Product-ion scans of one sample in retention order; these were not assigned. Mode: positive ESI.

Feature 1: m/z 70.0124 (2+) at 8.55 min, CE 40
54.3856;61|56.1647;60|56.9651;100|65.1776;64|75.4985;78|76.8044;68|
100.0163;77|112.3738;78

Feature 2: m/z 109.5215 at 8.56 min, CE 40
72.9370;6|77.9986;5|86.0065;5|87.0040;100|90.9476;4|96.0094;24

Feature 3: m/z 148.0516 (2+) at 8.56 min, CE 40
56.9650;48|64.9274;16|97.0078;14|120.0440;17|123.9643;44|124.0153;66|
125.9609;15|142.0253;17|161.0115;100|179.0233;54

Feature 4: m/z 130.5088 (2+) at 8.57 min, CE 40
56.9651;5|76.5151;10|85.5206;10|87.0040;100|88.0042;14|88.0231;7|
96.0095;27|97.0096;25|98.5122;12|113.9635;15

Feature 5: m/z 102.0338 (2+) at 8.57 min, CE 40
56.9651;100|58.5049;11|60.0446;10|61.0398;5|67.5100;48|76.5151;52|
79.0177;28|85.5206;9|88.0232;39|97.0282;4

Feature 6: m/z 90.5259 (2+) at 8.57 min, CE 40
56.9651;100|58.5052;5|67.5099;25|76.5151;49|79.0182;5|82.9889;4|
85.5206;6|88.0235;6|125.3669;4

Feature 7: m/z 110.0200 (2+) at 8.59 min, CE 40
72.9370;6|77.9984;6|87.0040;100|87.5058;6|90.9476;4|96.0095;33|
98.5120;6|113.9635;32|131.9740;22

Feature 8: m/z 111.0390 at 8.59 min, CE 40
56.9651;27|77.0129;4|79.0180;10|87.0040;100|88.0044;13|88.0231;7|
96.0095;22|97.0096;17

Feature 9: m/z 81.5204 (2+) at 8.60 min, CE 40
56.9651;100|67.5100;48|69.1833;8|76.5151;54|93.7742;7|105.3669;8|
141.3311;8

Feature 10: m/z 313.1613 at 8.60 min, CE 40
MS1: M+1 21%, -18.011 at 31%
84.9597;34|95.8586;18|97.9558;18|181.0831;29|183.0634;28|210.9227;23|
313.1622;100

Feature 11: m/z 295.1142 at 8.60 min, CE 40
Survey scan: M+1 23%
89.9167;22|98.0728;23|243.9444;21|295.1145;100

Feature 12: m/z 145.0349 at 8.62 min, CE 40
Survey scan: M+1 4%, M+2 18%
62.9293;19|78.9969;7|84.9597;16|97.0077;31|99.0035;5|121.9660;29|
122.0191;100

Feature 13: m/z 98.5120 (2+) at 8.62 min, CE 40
56.9651;76|57.0451;13|72.0447;8|72.9372;9|76.5151;30|85.5204;8|
87.0040;100|96.0092;35|113.9632;51|131.9741;38

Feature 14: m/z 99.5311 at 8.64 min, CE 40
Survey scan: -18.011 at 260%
56.9651;100|83.0128;26|87.0040;24|88.0235;24|91.0042;17|92.0820;33

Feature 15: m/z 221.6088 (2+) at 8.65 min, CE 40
65.9642;57|201.0962;100|210.1013;83|331.9553;68

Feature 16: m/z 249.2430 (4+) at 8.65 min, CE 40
70.8434;19|104.7866;20|108.7946;18|126.0219;77|128.8711;20|140.1433;100|
176.4040;20|193.1340;20|405.3434;22|862.8229;22

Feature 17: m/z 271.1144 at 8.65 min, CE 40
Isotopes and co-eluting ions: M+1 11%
57.0807;20|67.2647;19|78.8268;21|89.2691;18|103.7429;23|106.4408;19|
197.0781;32|271.1150;100

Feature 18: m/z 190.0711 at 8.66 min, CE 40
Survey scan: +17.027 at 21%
56.9649;12|62.9292;7|105.9633;9|116.9669;9|149.0443;8|162.0544;9|
167.0549;62|169.0349;100

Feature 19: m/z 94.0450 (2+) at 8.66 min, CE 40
59.5213;19|68.5265;13|71.0291;100|71.5297;14|72.0279;7|80.0344;49|
80.5351;7|81.0330;4|82.5370;7|100.0244;4

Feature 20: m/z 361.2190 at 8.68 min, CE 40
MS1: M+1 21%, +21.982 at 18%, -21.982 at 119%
105.0609;21|157.9845;21|275.1184;26|318.1730;100|333.1960;54

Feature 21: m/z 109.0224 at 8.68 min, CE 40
72.9373;6|86.0064;11|87.0040;100|96.0095;26

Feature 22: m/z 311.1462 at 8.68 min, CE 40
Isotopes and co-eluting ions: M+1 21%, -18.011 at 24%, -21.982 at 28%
100.0135;80|169.1244;88|246.2120;78|311.1485;100

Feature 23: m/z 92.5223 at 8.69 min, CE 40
58.0220;18|60.9580;100|69.5067;30|75.4539;18|78.5118;22

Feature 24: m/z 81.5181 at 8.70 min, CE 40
53.7587;5|54.0344;5|56.9651;100|58.5048;5|65.1966;4|67.5099;53|
69.7982;5|76.5151;54

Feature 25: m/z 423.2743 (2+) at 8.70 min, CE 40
63.7104;91|208.5407;100|246.6555;86|275.6830;90

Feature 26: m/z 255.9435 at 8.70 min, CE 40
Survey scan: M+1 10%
64.0131;78|65.3736;69|84.3364;82|84.9597;89|120.3915;81|176.9375;100

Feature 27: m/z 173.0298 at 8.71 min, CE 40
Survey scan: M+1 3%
71.9294;16|89.9398;14|90.9030;14|99.0032;41|107.9504;16|122.0192;100|
125.9609;36|148.9766;58|149.9399;18|150.0143;58

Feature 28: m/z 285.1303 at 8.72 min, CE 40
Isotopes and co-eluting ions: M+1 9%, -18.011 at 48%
57.7065;76|77.5025;100|96.1110;84|123.9322;73|186.8461;94

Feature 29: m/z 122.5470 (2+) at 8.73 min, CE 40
56.9651;88|58.5048;10|67.5100;41|70.0126;8|76.5151;43|79.0179;84|
85.5204;5|88.0231;100|97.0286;8|99.5309;5

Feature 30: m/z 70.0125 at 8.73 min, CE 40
69.0449;100|70.0289;5|70.0401;4|70.0482;5|70.0652;14

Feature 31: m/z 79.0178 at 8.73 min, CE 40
52.0185;14|56.9651;100|60.0448;24|60.1597;9|61.0402;11|67.5100;47|
76.5151;54

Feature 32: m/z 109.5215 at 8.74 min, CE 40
72.9370;7|86.0065;5|87.0040;100|96.0094;30

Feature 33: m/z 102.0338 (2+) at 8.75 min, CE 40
56.9651;100|58.5049;9|60.0446;14|61.0398;4|67.5101;46|76.5151;53|
79.0179;24|85.5206;7|88.0232;39|97.0285;5

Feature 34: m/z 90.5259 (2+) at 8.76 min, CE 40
56.9651;100|57.7210;4|58.5048;5|59.4391;5|67.5101;36|76.5151;63|
85.5203;9|104.9828;5|142.5008;4|179.4430;4

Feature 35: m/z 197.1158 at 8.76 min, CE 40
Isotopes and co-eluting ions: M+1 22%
51.9401;29|67.9422;18|72.9370;42|74.9308;100|113.1042;18|144.9663;71|
151.9776;18

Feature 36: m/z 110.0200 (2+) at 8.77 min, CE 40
72.9371;5|77.9988;5|87.0040;100|87.5058;5|96.0094;21|113.9634;32|
131.9740;17

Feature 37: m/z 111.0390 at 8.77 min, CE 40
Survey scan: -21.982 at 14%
56.9652;32|77.0127;5|87.0040;100|88.0043;7|88.0232;8|90.9476;13|
96.0097;32|97.0095;16|98.0074;4|108.9585;6

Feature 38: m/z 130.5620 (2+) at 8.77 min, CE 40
56.9651;8|76.5151;20|85.5203;14|87.0040;100|88.0043;18|88.0231;12|
96.0094;28|97.0096;40|98.5121;9|113.9634;17

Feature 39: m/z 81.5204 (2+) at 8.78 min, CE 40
51.7660;9|55.4083;7|56.9650;100|63.2754;8|67.5100;37|72.7691;11|
76.5151;49|110.2427;8|119.4413;8|134.2233;9

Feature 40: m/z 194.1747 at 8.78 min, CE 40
66.2909;16|92.0761;14|94.6217;15|135.0436;100|139.7749;16

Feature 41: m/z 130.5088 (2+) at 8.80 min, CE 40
76.5151;8|85.5206;9|87.0040;100|87.5055;7|88.0042;12|88.0231;8|
96.0095;28|97.0096;28|98.5121;12|113.9635;15

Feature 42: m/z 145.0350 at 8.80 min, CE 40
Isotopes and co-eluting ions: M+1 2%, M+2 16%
62.9294;27|78.9971;7|84.9597;12|97.0077;30|99.0033;5|121.9661;37|
122.0191;100

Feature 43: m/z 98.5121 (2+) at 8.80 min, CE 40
56.9651;76|57.0451;17|72.0445;19|76.5153;18|86.5058;9|87.0039;100|
96.0094;29|113.9639;47|131.9742;40|180.4990;10

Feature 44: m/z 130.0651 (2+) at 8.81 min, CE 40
77.9988;4|86.0066;5|87.0040;100|96.0094;30|98.5121;10|113.9635;19|
130.0651;16|131.9740;22

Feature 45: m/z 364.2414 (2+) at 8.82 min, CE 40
52.8923;80|87.5061;65|109.0648;100|121.6148;74|126.5047;76|169.5626;76|
283.0073;90|370.8152;87|388.1469;79|702.8514;87

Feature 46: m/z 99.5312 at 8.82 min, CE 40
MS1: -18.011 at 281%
56.9621;14|56.9651;100|87.0041;30

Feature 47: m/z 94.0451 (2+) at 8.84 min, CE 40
59.5214;20|68.5265;13|71.0291;100|71.5298;11|72.0279;10|80.0344;51|
80.5348;9|81.0331;5|82.5371;8|100.0243;4

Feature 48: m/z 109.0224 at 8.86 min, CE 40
86.0064;10|87.0040;100|96.0095;27

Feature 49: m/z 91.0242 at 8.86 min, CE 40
56.9651;100|67.5100;34|76.5151;52|79.0179;14|85.5200;5|88.0230;8

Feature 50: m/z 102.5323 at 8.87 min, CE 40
56.9652;100|61.0398;5|79.0178;20|88.0232;31|97.0282;5

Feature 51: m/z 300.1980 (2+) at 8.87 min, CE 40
65.5078;73|82.3475;91|82.7903;90|102.0912;100|165.1565;97

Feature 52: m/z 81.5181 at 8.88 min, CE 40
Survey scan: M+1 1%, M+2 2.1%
51.5534;6|54.0343;12|56.9651;100|58.2864;5|67.5101;36|76.5152;45

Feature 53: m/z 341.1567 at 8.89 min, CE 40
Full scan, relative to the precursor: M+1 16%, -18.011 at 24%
62.7475;25|69.5515;22|171.8433;23|203.2885;25|341.1547;100

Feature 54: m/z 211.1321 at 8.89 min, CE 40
88.9527;100|92.0828;52|107.0859;52|151.1115;48|160.9522;44|176.7810;43|
185.0107;43|188.9251;48

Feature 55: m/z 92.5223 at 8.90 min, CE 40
58.9612;53|60.9580;100|68.0416;42|81.0877;50

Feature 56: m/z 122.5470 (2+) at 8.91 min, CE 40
56.9651;85|58.5048;9|67.5100;40|70.0126;8|76.5151;41|79.0179;82|
85.5204;5|88.0232;100|97.0285;9|99.5310;5

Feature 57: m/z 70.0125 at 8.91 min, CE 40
56.9653;100

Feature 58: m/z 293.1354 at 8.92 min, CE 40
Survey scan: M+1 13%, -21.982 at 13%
55.2537;19|59.2793;18|70.9913;20|81.3362;20|100.5392;23|174.2505;25|
222.6241;21|232.6159;22|293.1353;100

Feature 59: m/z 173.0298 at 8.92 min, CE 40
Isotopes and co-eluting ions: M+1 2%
71.9294;17|90.9032;24|97.0078;18|99.0034;40|107.9503;31|122.0192;100|
125.9607;35|148.9769;57|149.9411;19|150.0144;72

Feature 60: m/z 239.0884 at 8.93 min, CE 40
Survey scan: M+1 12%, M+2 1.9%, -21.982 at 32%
64.6884;3|67.3412;3|76.6247;2|90.6623;3|120.0812;3|127.6852;3|
142.5905;3|144.1970;3|159.6682;2|239.0885;100

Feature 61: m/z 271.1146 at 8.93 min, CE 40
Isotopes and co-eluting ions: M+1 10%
118.8849;50|122.5837;41|155.0060;40|271.1134;100

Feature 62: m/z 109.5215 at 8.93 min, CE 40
72.9372;6|77.9987;5|86.0065;6|87.0040;100|90.9477;4|96.0095;27

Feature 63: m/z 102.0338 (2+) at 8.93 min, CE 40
56.9651;100|58.5047;12|60.0448;15|61.0398;5|67.5100;40|76.5152;41|
79.0179;25|85.5206;6|88.0232;39

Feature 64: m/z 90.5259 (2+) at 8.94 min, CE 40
56.9651;100|67.5100;30|76.5151;52|81.5246;6|97.7715;6|129.0061;6|
129.9393;5|156.5730;6

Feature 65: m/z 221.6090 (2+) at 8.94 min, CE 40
56.9650;100|90.9762;62|94.8877;68|95.0863;71|95.7109;69|112.6111;67|
173.2861;74|195.7248;67|302.6365;69|344.4715;90

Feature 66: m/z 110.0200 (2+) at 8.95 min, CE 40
72.9370;4|77.9986;4|87.0040;100|87.5057;5|96.0095;30|97.0097;5|
98.5120;5|113.9634;29|131.9739;21

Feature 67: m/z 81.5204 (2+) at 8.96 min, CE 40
54.0342;11|56.9651;100|67.5100;63|69.3430;13|70.7745;11|76.5152;88|
92.0812;14|92.1101;12|94.3704;12|94.3761;11

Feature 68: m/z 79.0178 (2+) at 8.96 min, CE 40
56.9651;100|60.0448;48|67.5102;22|76.5153;32|156.0767;12

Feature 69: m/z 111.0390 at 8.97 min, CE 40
56.9650;18|72.9372;6|77.0128;5|87.0041;100|88.0041;14|88.0231;14|
96.0095;34|97.0096;16|97.0281;5|108.9576;5

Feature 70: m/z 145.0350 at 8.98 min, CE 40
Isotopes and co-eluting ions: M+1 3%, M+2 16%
62.9294;25|78.9971;6|84.9597;14|90.0198;6|97.0077;27|99.0035;6|
121.9660;45|122.0191;100

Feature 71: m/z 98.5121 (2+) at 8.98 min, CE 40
56.0500;10|56.9651;100|57.0449;37|67.5102;13|72.0445;20|76.5151;40|
87.0041;90|96.0095;32|113.9639;58|131.9740;42

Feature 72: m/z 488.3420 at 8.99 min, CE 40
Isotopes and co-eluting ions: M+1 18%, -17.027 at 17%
59.0494;54|89.0599;100|133.0864;63|242.9899;45|249.2670;42|338.9121;43

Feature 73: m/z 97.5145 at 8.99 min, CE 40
56.0498;100|56.9651;20|57.0451;4|87.0041;13

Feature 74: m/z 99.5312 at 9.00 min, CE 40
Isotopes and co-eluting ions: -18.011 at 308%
56.9651;100|67.5100;34|76.5151;31|85.5207;31

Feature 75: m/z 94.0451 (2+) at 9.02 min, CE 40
59.5213;16|68.5266;14|71.0291;100|71.5298;11|72.0279;7|80.0344;48|
80.5350;8|81.0334;4|82.5371;9

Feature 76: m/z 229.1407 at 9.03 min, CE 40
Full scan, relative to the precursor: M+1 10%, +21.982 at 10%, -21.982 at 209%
55.8908;8|67.0541;8|92.0817;8|121.9144;7|156.8566;7|229.1411;100

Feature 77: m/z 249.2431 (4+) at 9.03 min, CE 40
84.9601;56|140.1432;100|203.9381;53|262.8268;48|332.4632;49|386.2971;50|
492.8214;46|765.0519;46|801.8364;53|911.0297;47

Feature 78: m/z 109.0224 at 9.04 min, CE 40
72.9371;5|77.9990;6|86.0065;11|87.0040;100|96.0095;22

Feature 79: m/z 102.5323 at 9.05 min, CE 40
56.9651;100|61.0398;6|79.0179;21|88.0234;32|97.0286;4

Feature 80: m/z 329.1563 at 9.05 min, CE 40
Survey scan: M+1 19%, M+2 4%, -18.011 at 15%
52.0613;13|88.8713;13|94.9718;13|109.1015;21|123.0413;22|255.1217;20|
329.1583;100

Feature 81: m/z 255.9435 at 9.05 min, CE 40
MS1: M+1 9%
63.0947;52|78.0692;48|92.0827;70|151.8864;58|176.9385;100

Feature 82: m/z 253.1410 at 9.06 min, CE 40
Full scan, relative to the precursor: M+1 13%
90.8822;57|113.9040;51|248.1469;62|253.1393;100

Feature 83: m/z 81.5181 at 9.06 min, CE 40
55.1580;6|56.9651;100|58.5050;7|62.3242;6|67.5100;35|71.8808;7|
76.5150;52

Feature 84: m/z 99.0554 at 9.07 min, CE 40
56.9651;100|64.0097;23|72.0434;24|87.0040;42

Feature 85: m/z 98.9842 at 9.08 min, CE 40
51.0316;6|52.9600;6|56.0368;7|56.9651;33|87.0044;15|98.9841;100

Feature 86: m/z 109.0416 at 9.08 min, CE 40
72.9370;5|86.0065;12|87.0040;100|96.0095;23

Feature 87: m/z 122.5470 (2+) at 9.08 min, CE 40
56.9651;84|58.5048;11|67.5100;38|70.0126;8|76.5151;42|79.0179;80|
85.5204;5|88.0232;100|88.5250;5|97.0286;8

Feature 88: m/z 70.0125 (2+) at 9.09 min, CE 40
54.8146;79|55.0601;89|56.6877;83|56.9651;100|72.6903;83|83.3084;96|
128.3537;87

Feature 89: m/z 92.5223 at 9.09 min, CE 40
55.6883;20|60.3734;20|60.9580;100|69.5065;22|78.5117;37|84.1816;23

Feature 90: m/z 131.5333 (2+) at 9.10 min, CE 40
56.9651;22|76.5152;44|85.5205;35|87.0040;88|88.0043;49|88.0231;25|
96.0095;26|97.0095;100|97.0284;19|98.0072;26

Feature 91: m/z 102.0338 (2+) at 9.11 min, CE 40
56.9651;100|58.5049;10|60.0448;18|61.0399;6|67.5100;47|76.5153;52|
79.0179;30|85.5207;7|88.0231;35

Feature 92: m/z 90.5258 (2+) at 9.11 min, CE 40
50.9893;5|56.9651;100|67.5100;23|74.6036;5|76.5151;47|79.0183;7|
85.5206;8|88.0229;8|92.0761;6|148.8323;5

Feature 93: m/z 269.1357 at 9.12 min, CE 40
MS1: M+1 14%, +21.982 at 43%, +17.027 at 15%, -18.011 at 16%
81.9282;63|155.8082;66|172.7882;71|222.7557;63|269.1339;100

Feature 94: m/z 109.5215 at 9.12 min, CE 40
72.9373;6|77.9989;5|86.0065;5|87.0040;100|96.0095;24

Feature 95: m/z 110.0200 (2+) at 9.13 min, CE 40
56.9651;4|72.9372;4|77.9987;5|87.0040;100|87.5057;5|96.0095;28|
98.5122;5|113.9634;31|131.9740;20

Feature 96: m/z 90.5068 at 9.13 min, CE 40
56.9651;100|66.9087;5|87.1170;5|88.0229;5

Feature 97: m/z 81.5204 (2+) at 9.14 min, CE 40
56.9652;100|66.0711;13|67.5100;23|76.5151;57|101.9840;13|120.8882;13

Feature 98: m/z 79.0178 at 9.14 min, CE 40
52.0187;12|53.8138;10|54.6697;10|56.9651;100|60.0447;39|61.9869;11|
67.5100;12|67.9109;12|76.5153;19

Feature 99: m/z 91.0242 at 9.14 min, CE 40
56.9651;100|67.5100;29|68.0794;7|70.8482;7|74.4864;6|76.5152;58

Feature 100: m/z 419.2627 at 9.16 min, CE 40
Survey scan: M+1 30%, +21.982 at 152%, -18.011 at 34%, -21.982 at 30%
57.0219;12|131.8784;16|171.1087;14|205.1797;14|280.3126;16|336.3794;14|
419.2613;100

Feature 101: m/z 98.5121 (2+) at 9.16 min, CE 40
56.0500;15|56.9652;100|57.0450;40|71.0602;13|72.0445;23|76.5151;22|
87.0039;99|96.1190;12|113.9635;40|131.9742;43

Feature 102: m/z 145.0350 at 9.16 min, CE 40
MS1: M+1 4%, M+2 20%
62.9294;31|78.9970;6|84.9598;12|90.0198;9|97.0078;29|99.0033;7|
121.9661;46|122.0192;100

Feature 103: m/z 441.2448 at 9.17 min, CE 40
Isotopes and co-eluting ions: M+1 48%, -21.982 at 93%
51.0436;11|59.0494;51|92.0826;28|441.2467;100

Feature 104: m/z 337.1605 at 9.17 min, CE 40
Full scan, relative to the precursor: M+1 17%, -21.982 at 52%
104.4173;100|151.1565;90|224.4270;86|276.2805;91|280.3143;94

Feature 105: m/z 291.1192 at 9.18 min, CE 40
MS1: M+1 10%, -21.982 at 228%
93.3461;62|106.5343;67|138.5118;71|187.1738;64|210.6576;65|219.3543;65|
255.9994;67|291.1190;100

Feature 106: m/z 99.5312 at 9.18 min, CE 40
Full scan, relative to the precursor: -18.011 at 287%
56.9651;100|83.0126;20|87.0038;33|88.0233;29

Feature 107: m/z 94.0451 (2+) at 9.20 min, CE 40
59.5214;19|68.5265;17|71.0291;100|71.5296;13|72.0280;7|80.0343;53|
80.5352;7|81.0331;6|82.5371;10

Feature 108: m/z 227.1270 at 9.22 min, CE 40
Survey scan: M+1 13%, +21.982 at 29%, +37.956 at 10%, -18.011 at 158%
55.9345;15|56.9649;16|84.9596;100|91.0543;9|102.9700;16|116.9964;10|
118.9666;10|162.0063;9|163.0021;10|169.0759;9

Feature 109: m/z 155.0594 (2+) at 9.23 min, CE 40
56.9651;26|72.9372;100|90.9476;48|108.9580;8|109.1014;9|113.9634;58|
131.9739;59|175.0276;59|193.0381;41|198.0428;8

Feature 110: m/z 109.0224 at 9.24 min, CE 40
72.9371;5|77.9988;4|86.0063;11|87.0040;100|96.0092;24

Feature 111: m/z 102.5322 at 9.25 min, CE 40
56.9651;100|61.0399;7|79.0178;23|88.0232;34

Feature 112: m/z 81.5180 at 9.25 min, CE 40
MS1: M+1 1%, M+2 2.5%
56.9651;100|59.3185;7|59.4545;8|67.5100;49|76.5151;46

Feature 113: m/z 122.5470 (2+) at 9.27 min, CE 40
56.9650;91|58.5048;12|67.5100;46|70.0126;9|76.5150;40|79.0179;95|
85.5203;5|88.0231;100|90.5259;5|97.0285;7

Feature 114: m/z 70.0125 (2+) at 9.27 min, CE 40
103.1279;100|128.1441;100

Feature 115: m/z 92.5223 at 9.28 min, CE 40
52.3132;66|56.4549;54|69.5062;100|82.6827;60

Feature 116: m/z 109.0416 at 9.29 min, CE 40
72.9371;5|86.0065;11|87.0041;100|96.0092;25

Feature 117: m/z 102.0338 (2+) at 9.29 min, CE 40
56.9651;100|58.5047;9|60.0448;17|61.0398;6|67.5100;43|76.5151;46|
79.0178;19|85.5206;6|88.0231;41

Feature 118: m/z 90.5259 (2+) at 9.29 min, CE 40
55.9093;6|56.9651;100|67.5100;35|76.5151;35|81.0026;7|85.5206;8|
88.0229;8|104.1133;7|135.2990;7

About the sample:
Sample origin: Canis lupus familiaris
Mass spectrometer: Thermo Q Exactive Orbitrap
This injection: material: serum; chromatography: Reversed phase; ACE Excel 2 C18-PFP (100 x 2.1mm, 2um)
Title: Canine Diabetes - Preliminary Evaluation of Testing Methods
